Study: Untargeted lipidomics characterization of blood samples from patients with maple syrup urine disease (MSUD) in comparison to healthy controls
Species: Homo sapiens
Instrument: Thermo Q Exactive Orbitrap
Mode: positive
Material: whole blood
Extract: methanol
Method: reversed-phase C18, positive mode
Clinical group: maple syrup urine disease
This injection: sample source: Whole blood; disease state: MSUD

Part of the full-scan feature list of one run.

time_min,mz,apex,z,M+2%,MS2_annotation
3.16,758.6036,1.8e6,1,22,
3.16,784.6181,1.3e6,1,-,
3.16,852.6812,1.3e6,1,-,
3.16,759.2186,2.7e5,1,-,
3.16,758.2222,2.4e5,-,-,
3.18,841.7131,2.5e7,1,-,
3.18,837.6797,4.7e6,1,-,
3.18,873.7508,3.1e6,1,-,
3.18,854.6965,1.7e6,1,-,PC O-42:3; C50H96NO7P [M+H]+
3.18,834.6348,1.2e6,-,-,
3.18,870.6920,1.0e6,-,-,PC 42:2; C50H96NO8P [M+H]+
3.18,844.6759,8.0e5,-,-,
3.18,904.7131,6.2e5,1,-,
3.18,863.6970,3.7e5,-,-,C49H97N2O6P [M+Na]+
3.18,868.7331,2.7e5,-,-,
3.21,698.2533,5.2e6,1,47,
3.21,634.6119,1.9e6,-,-,
3.21,698.6064,1.5e6,1,-,
3.21,896.7094,4.5e5,-,-,
3.21,836.6463,3.1e5,-,-,
3.23,622.6122,1.5e7,1,16,Cer 40:1;O2; C40H79NO3 [M+H]+
3.23,829.7138,1.5e7,1,13,
3.23,640.5863,1.6e6,-,-,DG 36:1; C39H74O5 [M+NH4]+
3.23,739.6331,8.0e5,1,-,
3.23,264.2680,7.8e5,-,-,
3.25,648.6275,5.8e7,1,-,
3.25,630.6172,1.4e7,1,-,Cer 42:2;O2; C42H81NO3 [M+H-H2O]+
3.25,674.6432,3.2e6,1,-,
3.25,706.6804,3.0e6,-,-,
3.25,856.7126,2.2e6,1,-,
3.25,812.6484,8.0e5,-,-,
3.25,786.6356,7.4e5,-,-,
3.25,880.7107,6.7e5,1,-,PC O-44:4; C52H98NO7P [M+H]+
3.25,656.6319,5.6e5,-,-,Cer 44:3;O2; C44H83NO3 [M+H-H2O]+
3.25,906.7281,4.6e5,-,-,
3.25,449.3366,3.1e5,1,-,
3.27,843.7294,3.6e7,1,16,SM 44:1;O2; C49H99N2O6P [M+H]+
3.27,772.2723,7.6e6,1,57,
3.27,636.6280,4.2e6,1,-,Cer 41:1;O2; C41H81NO3 [M+H]+
3.27,872.7079,1.8e6,1,-,
3.27,666.6381,1.2e6,1,-,
3.27,662.6433,1.2e6,-,-,
3.27,865.7114,1.1e6,1,-,
3.27,898.7243,8.7e5,1,-,PC 44:2; C52H100NO8P [M+H]+
3.27,882.7266,4.5e5,1,-,
3.27,906.7737,3.6e5,-,-,
3.31,650.6434,3.8e7,1,12,
3.31,632.6333,9.4e6,1,-,
3.31,676.6592,3.8e6,1,-,Cer 44:2;O2; C44H85NO3 [M+H]+
3.31,672.6253,1.8e6,1,-,
3.31,737.7479,9.6e5,1,-,
3.31,658.6483,7.3e5,1,-,
3.31,751.7633,6.1e5,-,-,
3.31,709.6975,5.3e5,-,-,
3.31,157.1698,2.6e5,-,-,
3.31,263.1699,2.2e5,-,-,
3.33,369.3513,1.9e6,1,-,
3.33,874.7242,1.6e6,1,-,
3.33,367.3356,1.1e6,1,-,
3.33,858.7282,9.7e5,1,17,PC O-42:1; C50H100NO7P [M+H]+
3.33,699.5941,4.9e5,-,-,
3.33,647.5759,4.4e5,-,-,
3.33,884.7444,2.3e5,-,-,
3.35,664.6593,1.2e6,1,-,Cer 43:1;O2; C43H85NO3 [M+H]+
3.35,900.7397,8.4e5,1,-,
3.35,295.2265,4.3e5,-,-,C18H31O3+
3.35,684.6124,4.0e5,-,-,C41H82NO6+
3.35,890.7789,3.2e5,-,-,
3.38,678.6750,3.0e6,1,-,
3.38,383.3305,1.4e6,1,-,C27H43O+
3.38,660.6642,6.4e5,1,-,Cer 44:1;O2; C44H87NO3 [M+H-H2O]+
3.38,922.3092,4.6e5,-,-,
3.42,712.6441,3.7e5,-,-,TG 40:0; C43H82O6 [M+NH4]+
3.42,682.6125,2.8e5,-,-,
3.42,902.7517,2.8e5,-,-,PC 44:0; C52H104NO8P [M+H]+
3.46,842.7211,7.1e5,-,-,TG 50:5; C53H92O6 [M+NH4]+
3.46,740.6751,6.0e5,-,-,
3.49,894.7530,2.1e6,-,-,
3.49,818.7218,2.0e6,1,-,
3.49,868.7374,1.1e6,-,-,
3.49,792.7060,9.6e5,-,-,
3.49,754.6906,4.1e5,-,-,
3.49,944.7680,4.0e5,-,-,C61H102NO6+
3.49,882.7215,3.2e5,-,-,
3.51,870.7530,1.2e7,1,-,TG 52:5; C55H96O6 [M+NH4]+
3.51,844.7373,4.3e6,1,-,
3.51,920.7681,2.7e6,-,-,
3.51,768.7061,1.4e6,1,-,
3.51,911.7821,2.8e5,-,-,
3.53,846.7528,1.9e7,1,-,TG 50:3; C53H96O6 [M+NH4]+
3.53,896.7681,8.9e6,1,-,TG 54:6; C57H98O6 [M+NH4]+
3.53,820.7369,6.7e6,1,-,
3.53,922.7829,4.7e6,1,-,
3.53,794.7214,1.7e6,1,-,
3.53,130.1591,1.5e6,1,-,
3.53,478.3886,1.2e6,1,5,C29H52NO4+
3.53,782.7215,1.1e6,1,-,
3.53,492.4044,8.6e5,1,7,C30H54NO4+
3.53,858.7534,7.0e5,1,-,C54H96O6 [M+NH4]+
3.53,884.7680,5.2e5,1,-,
